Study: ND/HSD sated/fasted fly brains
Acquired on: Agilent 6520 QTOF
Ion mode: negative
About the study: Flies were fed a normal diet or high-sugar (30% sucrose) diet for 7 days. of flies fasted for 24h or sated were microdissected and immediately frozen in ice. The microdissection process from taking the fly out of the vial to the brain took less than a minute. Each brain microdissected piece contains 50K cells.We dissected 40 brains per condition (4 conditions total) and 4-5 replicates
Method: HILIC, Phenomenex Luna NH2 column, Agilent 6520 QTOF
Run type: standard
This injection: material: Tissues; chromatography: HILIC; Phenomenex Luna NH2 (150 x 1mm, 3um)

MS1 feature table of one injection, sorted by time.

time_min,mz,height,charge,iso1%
10.72,285.047,7.3e2,-,-
10.72,339.033,5.9e2,-,-
10.73,214.919,7.6e2,-,-
10.73,270.887,5.8e2,-,-
10.75,174.955,1.3e3,-,-
10.77,121.029,1.4e3,-,-
10.77,210.921,1.2e3,-,-
10.78,156.951,8.2e2,-,-
10.78,176.983,5.7e2,-,-
10.80,287.912,7.1e2,-,-
10.82,245.043,1.2e3,-,-
10.82,115.076,7.0e2,-,-
10.83,193.053,9.7e2,-,-
10.83,366.883,7.6e2,-,-
10.85,967.998,1.1e3,-,-
10.85,958.976,5.5e2,-,-
10.88,231.085,8.6e2,-,-
10.90,174.958,1.1e3,-,-
10.90,370.866,8.8e2,-,-
10.90,270.881,6.9e2,-,-
10.92,227.199,7.3e2,-,-
10.95,188.938,6.7e2,-,-
10.97,364.891,1.1e3,-,-
10.98,253.020,8.4e2,-,-
10.98,214.144,8.3e2,-,-
10.98,241.070,7.2e2,-,-
11.02,370.870,7.0e2,-,-
11.02,209.065,6.4e2,-,-
11.02,285.044,6.2e2,-,-
11.03,193.054,9.9e2,-,-
11.03,327.014,6.9e2,-,-
11.05,162.009,7.2e2,-,-
11.08,245.045,9.4e2,-,-
11.08,293.892,6.3e2,-,-
11.10,339.030,7.1e2,-,-
11.12,196.903,5.9e2,-,-
11.13,1031.982,6.0e2,-,-
11.15,155.947,1.1e3,-,-
11.17,283.263,1.4e3,-,-
11.18,370.864,6.6e2,-,-
11.20,121.028,7.4e2,-,-
11.22,1034.990,8.4e2,-,-
11.23,249.031,1.0e3,-,-
11.23,209.069,5.5e2,-,-
11.25,366.887,6.4e2,-,-
11.27,156.985,6.3e2,-,-
11.28,199.170,5.7e2,-,-
11.28,120.038,5.5e2,-,-
11.30,370.868,8.0e2,-,-
11.32,174.956,1.3e3,-,-
11.32,186.974,5.7e2,-,-
11.33,285.100,1.2e3,-,-
11.33,209.066,6.5e2,-,-
11.33,114.925,6.1e2,-,-
11.35,208.070,9.9e2,-,-
11.35,287.911,6.8e2,-,-
11.37,178.967,1.3e3,-,-
11.38,156.950,9.3e2,-,-
11.38,192.903,7.1e2,-,-
11.40,115.075,6.7e2,-,-
11.42,174.954,1.3e3,-,-
11.42,325.019,1.3e3,-,-
11.43,294.895,8.5e2,-,-
11.43,156.988,6.2e2,-,-
11.43,339.033,6.1e2,-,-
11.47,227.202,6.8e2,-,-
11.47,270.929,5.8e2,-,-
11.48,958.966,5.4e2,-,-
11.52,193.052,9.1e2,-,-
11.53,135.970,5.7e2,-,-
11.55,285.097,1.0e3,-,-
11.55,706.993,5.5e2,-,-
11.57,249.031,8.6e2,-,-
11.57,120.037,7.3e2,-,-
11.58,210.925,1.0e3,-,-
11.58,285.045,6.8e2,-,-
11.63,285.101,1.1e3,-,-
11.63,193.055,8.1e2,-,-
11.67,997.016,6.5e2,-,-
11.70,310.898,8.5e2,-,-
11.72,177.033,7.1e2,-,-
11.73,325.017,9.2e2,-,-
11.78,245.042,8.1e2,-,-
11.80,230.922,1.3e3,-,-
11.82,143.109,8.5e2,-,-
11.82,233.044,7.4e2,-,-
11.83,193.053,1.0e3,-,-
11.83,164.969,7.8e2,-,-
11.85,302.866,7.0e2,-,-
11.92,336.902,7.3e2,-,-
11.93,212.956,8.2e2,-,-
11.93,257.046,7.1e2,-,-
11.95,394.852,6.0e2,-,-
11.97,262.944,1.3e3,-,-
11.97,164.965,1.3e3,-,-
11.97,233.047,8.1e2,-,-
11.97,193.055,7.6e2,-,-
11.97,248.893,6.0e2,-,-
11.98,292.896,9.1e2,-,-
12.00,456.840,7.8e2,-,-
